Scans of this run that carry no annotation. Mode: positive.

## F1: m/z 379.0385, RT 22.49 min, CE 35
310.004: 32, 311.088: 100

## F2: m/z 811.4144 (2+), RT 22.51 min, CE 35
666.120: 23, 680.056: 80, 680.980: 10, 722.422: 11, 723.137: 12, 736.331: 85,
736.984: 100, 788.110: 28, 793.166: 11, 794.023: 8, 1065.490: 11, 1164.565: 23,
1165.551: 18, 1221.633: 8

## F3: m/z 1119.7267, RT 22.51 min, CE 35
404.336: 15, 589.886: 42, 741.254: 25, 802.368: 10, 929.460: 42, 934.987: 29,
1055.277: 34, 1075.799: 100, 1091.738: 21, 1101.863: 56

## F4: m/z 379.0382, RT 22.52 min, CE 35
310.057: 44, 310.956: 100

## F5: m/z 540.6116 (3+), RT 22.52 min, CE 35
341.801: 37, 350.212: 4, 382.762: 12, 394.633: 64, 424.733: 8, 495.187: 13,
503.719: 9, 521.861: 42, 532.110: 79, 681.267: 21, 736.257: 100

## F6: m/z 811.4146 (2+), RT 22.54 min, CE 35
666.013: 13, 680.056: 52, 680.951: 10, 722.643: 13, 736.606: 100, 737.465: 19,
788.097: 21, 788.885: 6, 793.526: 9, 1065.478: 9, 1164.498: 18, 1165.529: 13,
1221.624: 6, 1222.597: 6

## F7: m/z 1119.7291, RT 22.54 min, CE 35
572.552: 32, 608.610: 27, 712.690: 83, 731.176: 13, 772.269: 10, 841.247: 46,
890.890: 26, 893.265: 23, 957.568: 51, 1088.457: 86, 1089.644: 100

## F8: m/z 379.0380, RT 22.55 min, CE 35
310.001: 33, 311.011: 100

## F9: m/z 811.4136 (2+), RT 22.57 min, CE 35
666.193: 12, 667.050: 5, 679.759: 12, 680.472: 36, 722.732: 9, 736.706: 100,
737.511: 25, 788.470: 16, 793.624: 8, 1065.469: 5, 1066.482: 7, 1164.463: 9,
1165.670: 12, 1222.473: 6

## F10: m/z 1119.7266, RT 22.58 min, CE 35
359.353: 26, 423.003: 20, 519.106: 14, 803.044: 60, 895.332: 40, 957.579: 49,
975.745: 35, 985.378: 17, 1001.483: 100, 1025.441: 20, 1061.501: 32, 1074.016: 11,
1074.836: 31, 1083.567: 31

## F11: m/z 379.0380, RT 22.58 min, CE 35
310.003: 30, 310.998: 100

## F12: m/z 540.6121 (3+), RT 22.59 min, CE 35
365.910: 40, 383.321: 29, 393.349: 34, 411.206: 43, 436.095: 39, 441.573: 42,
482.471: 52, 496.265: 100, 497.171: 55, 503.447: 33, 504.286: 34, 523.813: 31,
524.421: 30, 671.306: 33

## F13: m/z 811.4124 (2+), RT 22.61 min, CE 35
666.116: 12, 680.075: 44, 680.995: 10, 722.326: 6, 723.119: 11, 736.617: 100,
737.538: 13, 788.100: 16, 788.962: 5, 793.216: 8, 801.826: 5, 1065.570: 8,
1164.556: 15, 1165.556: 11

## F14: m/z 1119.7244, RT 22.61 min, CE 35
738.125: 9, 792.514: 27, 800.522: 39, 858.381: 51, 934.079: 100, 1009.603: 11,
1028.952: 29, 1101.462: 100

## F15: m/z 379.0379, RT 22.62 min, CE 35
310.004: 31, 311.013: 100

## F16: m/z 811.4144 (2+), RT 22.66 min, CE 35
666.542: 6, 679.790: 29, 680.495: 26, 722.646: 14, 727.935: 8, 736.597: 100,
737.529: 14, 787.909: 9, 788.573: 11, 793.148: 7, 1065.474: 7, 1164.583: 17,
1165.563: 11, 1222.594: 6

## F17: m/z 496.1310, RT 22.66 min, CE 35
221.065: 12, 238.052: 7, 367.024: 100

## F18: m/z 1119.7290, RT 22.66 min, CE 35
502.295: 38, 602.541: 13, 666.532: 64, 703.841: 60, 775.547: 100, 939.440: 68,
972.771: 49, 976.069: 53, 1006.100: 40, 1021.594: 38, 1055.359: 51, 1075.774: 40,
1087.971: 48

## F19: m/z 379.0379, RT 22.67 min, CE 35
309.990: 30, 310.971: 100

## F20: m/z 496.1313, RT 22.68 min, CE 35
221.148: 11, 238.001: 8, 367.091: 100

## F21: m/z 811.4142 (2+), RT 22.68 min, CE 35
665.886: 8, 666.535: 12, 679.838: 25, 680.503: 36, 722.855: 18, 736.372: 52,
737.125: 100, 788.152: 23, 793.835: 7, 1065.514: 8, 1066.518: 7, 1164.583: 15,
1165.593: 14, 1222.641: 7

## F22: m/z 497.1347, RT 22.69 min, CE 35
221.026: 14, 222.033: 6, 237.975: 9, 239.040: 5, 367.070: 68, 368.088: 100

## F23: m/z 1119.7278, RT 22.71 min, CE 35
664.551: 33, 714.799: 48, 892.968: 35, 1008.796: 94, 1009.758: 100, 1021.401: 55,
1055.164: 40, 1076.021: 40, 1091.743: 69

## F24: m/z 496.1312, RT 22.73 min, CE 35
221.022: 11, 238.029: 8, 367.063: 100

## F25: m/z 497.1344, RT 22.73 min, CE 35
221.039: 11, 222.136: 6, 237.966: 8, 239.082: 4, 367.071: 65, 368.101: 100

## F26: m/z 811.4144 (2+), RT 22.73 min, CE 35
666.124: 13, 680.171: 49, 680.973: 10, 723.146: 10, 728.016: 6, 736.638: 100,
737.458: 22, 787.825: 6, 788.541: 16, 793.541: 9, 1065.469: 6, 1164.598: 12,
1165.579: 15, 1221.589: 5

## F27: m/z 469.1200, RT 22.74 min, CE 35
211.106: 5, 265.021: 3, 340.067: 100, 394.071: 2

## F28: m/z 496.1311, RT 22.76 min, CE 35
221.081: 12, 237.990: 9, 367.050: 100

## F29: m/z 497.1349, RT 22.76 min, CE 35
221.053: 13, 222.082: 6, 237.997: 8, 239.083: 5, 367.098: 72, 368.076: 100

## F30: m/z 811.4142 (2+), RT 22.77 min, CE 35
666.117: 12, 679.768: 25, 680.505: 28, 722.664: 11, 736.609: 100, 737.433: 18,
788.161: 14, 793.306: 6, 801.823: 6, 1065.482: 6, 1164.551: 15, 1165.621: 11,
1221.607: 6, 1222.573: 5

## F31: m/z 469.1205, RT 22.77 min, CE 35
211.011: 6, 265.100: 4, 340.020: 100, 394.032: 3

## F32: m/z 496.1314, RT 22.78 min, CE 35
221.018: 13, 238.026: 10, 367.037: 100

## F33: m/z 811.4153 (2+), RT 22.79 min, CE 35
666.548: 9, 680.132: 69, 681.083: 10, 722.620: 17, 736.296: 72, 737.062: 100,
787.784: 15, 788.483: 17, 793.162: 11, 801.725: 9, 1065.456: 10, 1164.552: 24,
1165.594: 15, 1221.667: 10

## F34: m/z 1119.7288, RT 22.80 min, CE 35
558.620: 35, 654.022: 6, 953.163: 18, 957.005: 17, 975.306: 29, 1001.141: 76,
1020.811: 27, 1055.383: 52, 1070.141: 14, 1078.529: 74, 1082.591: 47, 1091.499: 24,
1092.310: 12, 1100.928: 100

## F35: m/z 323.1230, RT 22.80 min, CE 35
305.944: 100

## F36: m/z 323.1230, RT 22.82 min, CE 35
305.971: 100

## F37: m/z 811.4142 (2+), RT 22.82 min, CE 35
666.195: 13, 680.119: 57, 680.871: 9, 722.702: 11, 736.655: 100, 737.473: 25,
788.128: 16, 788.945: 7, 793.224: 7, 1065.490: 6, 1164.525: 14, 1165.592: 14,
1221.573: 6, 1222.559: 6

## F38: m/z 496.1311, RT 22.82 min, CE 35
221.106: 13, 238.039: 7, 367.054: 100

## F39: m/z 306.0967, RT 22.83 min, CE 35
130.067: 100

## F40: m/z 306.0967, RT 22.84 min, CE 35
130.138: 100

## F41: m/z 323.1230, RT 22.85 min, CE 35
306.035: 100

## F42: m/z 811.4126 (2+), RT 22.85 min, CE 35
666.168: 12, 680.116: 53, 680.953: 10, 722.696: 12, 736.622: 100, 737.488: 21,
787.972: 10, 788.671: 12, 793.334: 6, 1065.466: 6, 1164.503: 13, 1165.574: 13,
1221.561: 6, 1222.595: 6

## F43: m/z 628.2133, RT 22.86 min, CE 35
310.105: 5, 321.129: 4, 355.053: 4, 379.389: 3, 414.313: 18, 415.232: 30,
450.404: 4, 452.498: 5, 478.258: 4, 524.485: 3, 577.276: 8, 596.224: 4,
609.371: 100, 610.326: 20

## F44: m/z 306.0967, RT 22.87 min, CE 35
130.115: 100

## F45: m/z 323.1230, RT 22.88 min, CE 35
306.017: 100

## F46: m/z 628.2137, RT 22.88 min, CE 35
227.260: 8, 315.226: 10, 344.112: 7, 383.173: 15, 395.216: 6, 397.474: 6,
414.403: 9, 415.426: 29, 452.190: 6, 478.755: 13, 595.330: 22, 607.636: 6,
609.198: 100, 610.285: 70

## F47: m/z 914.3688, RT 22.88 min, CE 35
275.836: 15, 299.135: 12, 619.012: 11, 698.444: 10, 711.897: 11, 720.474: 9,
734.193: 18, 738.014: 19, 739.140: 30, 751.982: 100, 752.603: 9, 785.447: 40,
896.335: 28, 897.606: 11

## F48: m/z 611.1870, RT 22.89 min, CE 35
195.123: 18, 196.232: 8, 366.246: 14, 368.290: 8, 369.253: 11, 397.346: 51,
398.300: 100, 399.274: 19, 436.157: 8, 437.261: 15, 448.230: 47, 449.209: 100,
450.307: 21, 578.252: 40

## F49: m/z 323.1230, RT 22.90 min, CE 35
306.072: 100

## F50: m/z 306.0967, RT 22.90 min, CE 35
130.124: 100

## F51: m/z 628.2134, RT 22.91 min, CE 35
326.062: 12, 382.209: 14, 414.137: 34, 415.279: 68, 436.483: 11, 448.126: 20,
449.337: 14, 459.216: 11, 466.460: 13, 511.096: 13, 516.156: 13, 573.337: 44,
609.286: 100, 610.476: 58

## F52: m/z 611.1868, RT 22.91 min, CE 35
195.144: 12, 196.129: 7, 366.234: 13, 368.185: 6, 369.215: 9, 397.285: 42,
398.271: 100, 399.261: 17, 437.151: 13, 448.185: 47, 449.235: 95, 450.315: 18,
578.234: 32, 579.219: 7

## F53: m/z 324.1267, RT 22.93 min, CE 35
212.245: 4, 268.173: 85, 307.128: 100

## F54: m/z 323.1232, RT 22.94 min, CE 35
306.086: 100

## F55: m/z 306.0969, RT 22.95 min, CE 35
130.106: 100

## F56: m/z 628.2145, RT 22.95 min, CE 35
195.191: 9, 397.064: 14, 413.339: 12, 415.128: 20, 416.265: 11, 442.100: 8,
443.224: 18, 466.201: 9, 467.206: 9, 496.345: 22, 572.924: 20, 609.275: 70,
610.290: 100, 611.296: 9

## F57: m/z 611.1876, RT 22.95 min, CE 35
195.188: 14, 366.265: 10, 368.203: 7, 369.287: 9, 397.204: 49, 398.202: 95,
399.222: 13, 436.153: 8, 437.185: 12, 448.209: 43, 449.219: 100, 450.268: 18,
578.331: 33, 579.286: 7

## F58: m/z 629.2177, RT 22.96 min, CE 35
217.197: 19, 383.320: 21, 417.354: 15, 429.119: 19, 450.163: 12, 478.510: 20,
479.305: 13, 480.141: 14, 539.404: 28, 565.937: 14, 584.835: 20, 601.841: 12,
610.344: 100, 611.358: 46

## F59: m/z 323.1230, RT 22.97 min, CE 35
306.016: 100

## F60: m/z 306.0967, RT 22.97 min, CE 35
130.109: 100

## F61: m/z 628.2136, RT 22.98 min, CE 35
341.340: 14, 383.222: 18, 397.357: 21, 414.332: 77, 415.401: 42, 416.394: 20,
483.056: 13, 499.055: 13, 543.252: 24, 595.381: 20, 596.420: 26, 609.323: 100,
610.272: 88, 611.551: 35

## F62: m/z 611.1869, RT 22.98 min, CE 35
195.093: 12, 365.231: 6, 366.202: 12, 369.162: 10, 397.172: 39, 398.239: 91,
399.390: 12, 436.157: 9, 437.127: 16, 448.254: 44, 449.236: 100, 450.180: 15,
578.283: 27, 579.290: 8

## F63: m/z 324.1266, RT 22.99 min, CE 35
212.080: 2, 268.254: 95, 306.350: 11, 307.043: 100

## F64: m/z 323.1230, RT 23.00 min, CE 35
305.971: 100

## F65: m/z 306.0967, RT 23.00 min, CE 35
130.047: 100

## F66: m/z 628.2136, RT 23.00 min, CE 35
195.223: 5, 291.191: 9, 381.210: 7, 383.459: 7, 413.263: 7, 414.241: 24,
415.300: 38, 416.751: 10, 448.022: 5, 449.392: 8, 573.624: 9, 598.406: 7,
609.318: 100, 610.410: 63

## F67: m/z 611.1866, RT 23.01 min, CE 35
195.211: 15, 366.197: 13, 368.259: 7, 369.268: 6, 397.258: 46, 398.220: 100,
399.267: 17, 436.207: 7, 437.216: 11, 448.257: 44, 449.235: 100, 450.285: 18,
578.274: 33, 579.337: 8

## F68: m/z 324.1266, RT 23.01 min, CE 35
212.216: 4, 268.191: 100, 306.869: 37

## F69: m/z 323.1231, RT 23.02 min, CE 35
305.979: 100

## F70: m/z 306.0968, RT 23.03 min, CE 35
130.131: 100

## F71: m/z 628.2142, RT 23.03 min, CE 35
383.030: 6, 397.366: 6, 413.097: 9, 414.398: 22, 415.318: 33, 442.219: 6,
465.189: 7, 475.234: 12, 542.005: 5, 589.489: 7, 597.386: 8, 609.156: 100,
610.397: 43, 611.191: 9

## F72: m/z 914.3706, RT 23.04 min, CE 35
276.161: 18, 332.195: 46, 410.707: 21, 436.188: 25, 449.456: 21, 499.189: 27,
589.868: 28, 611.335: 100, 661.230: 48, 737.543: 29, 739.517: 44, 854.575: 19,
868.735: 37, 882.080: 69

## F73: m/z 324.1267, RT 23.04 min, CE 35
212.194: 3, 268.159: 100, 307.169: 12

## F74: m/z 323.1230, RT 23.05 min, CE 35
305.977: 100

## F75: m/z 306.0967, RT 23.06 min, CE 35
130.124: 100

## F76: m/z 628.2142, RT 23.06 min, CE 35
381.373: 5, 383.317: 7, 395.255: 10, 396.400: 7, 397.219: 18, 413.232: 21,
414.479: 28, 415.409: 28, 416.399: 5, 429.523: 5, 431.437: 5, 479.349: 5,
609.283: 100, 610.382: 45

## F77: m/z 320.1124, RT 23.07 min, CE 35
130.145: 32, 242.132: 72, 254.129: 9, 259.949: 58, 272.095: 8, 284.078: 5,
302.068: 100

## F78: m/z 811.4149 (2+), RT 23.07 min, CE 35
665.864: 8, 666.569: 11, 680.106: 51, 681.087: 7, 722.663: 12, 727.695: 6,
736.616: 100, 737.489: 22, 788.393: 22, 793.287: 8, 1065.555: 7, 1164.576: 20,
1165.615: 12, 1221.593: 7

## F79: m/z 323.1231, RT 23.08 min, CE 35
305.968: 100

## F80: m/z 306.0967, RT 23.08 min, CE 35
130.145: 100

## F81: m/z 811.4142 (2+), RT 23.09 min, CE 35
666.209: 12, 679.824: 15, 680.452: 56, 722.683: 13, 736.279: 33, 737.000: 100,
788.291: 17, 789.118: 6, 793.644: 8, 1065.480: 6, 1066.488: 6, 1164.624: 14,
1165.653: 13, 1222.582: 8

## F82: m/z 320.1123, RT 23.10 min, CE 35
130.120: 27, 242.138: 72, 254.109: 7, 259.924: 53, 272.168: 8, 284.150: 4,
302.064: 100

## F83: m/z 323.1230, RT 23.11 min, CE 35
306.041: 100

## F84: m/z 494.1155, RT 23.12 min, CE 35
176.997: 11, 209.073: 7, 219.067: 3, 231.064: 16, 306.081: 6, 365.030: 100,
419.083: 13, 475.929: 2

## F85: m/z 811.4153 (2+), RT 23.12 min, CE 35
666.074: 12, 679.827: 24, 680.537: 28, 722.672: 12, 736.626: 100, 737.447: 17,
788.153: 17, 793.736: 7, 801.725: 5, 1065.461: 7, 1164.518: 15, 1165.557: 8,
1221.639: 7, 1222.622: 5

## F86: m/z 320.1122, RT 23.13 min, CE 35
130.157: 35, 242.114: 71, 254.128: 10, 260.096: 62, 272.161: 8, 284.095: 5,
302.044: 100

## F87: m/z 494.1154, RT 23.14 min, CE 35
177.081: 10, 209.107: 8, 231.059: 14, 306.177: 6, 365.023: 100, 419.024: 12

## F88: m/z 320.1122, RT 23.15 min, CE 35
130.107: 30, 242.148: 69, 254.084: 8, 259.958: 54, 270.167: 2, 272.151: 10,
284.132: 5, 302.045: 100

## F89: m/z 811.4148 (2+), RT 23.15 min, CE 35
666.067: 11, 680.114: 50, 681.032: 10, 722.351: 8, 723.080: 9, 727.679: 6,
736.571: 100, 737.455: 18, 788.075: 19, 793.635: 9, 1065.461: 6, 1164.502: 15,
1165.481: 11, 1221.492: 6

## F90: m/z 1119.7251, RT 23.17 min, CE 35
486.792: 9, 676.237: 20, 791.994: 8, 919.534: 10, 920.482: 13, 942.822: 100,
957.523: 15, 1076.318: 23, 1091.552: 24, 1101.146: 39, 1102.066: 32

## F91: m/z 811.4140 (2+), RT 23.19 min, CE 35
666.103: 18, 680.089: 67, 680.902: 10, 722.677: 18, 727.713: 6, 736.372: 73,
737.124: 100, 788.207: 31, 793.632: 10, 1065.501: 11, 1066.511: 7, 1164.603: 22,
1165.666: 14, 1221.635: 10

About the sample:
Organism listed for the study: Brassica oleracea var. capitata
MS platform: LTQ-FT (Thermo Fisher Scientific)
Sample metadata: organism: Brassica oleracea var. capitata; tissue: leaf; cultivar: Kinkei201gou
Project: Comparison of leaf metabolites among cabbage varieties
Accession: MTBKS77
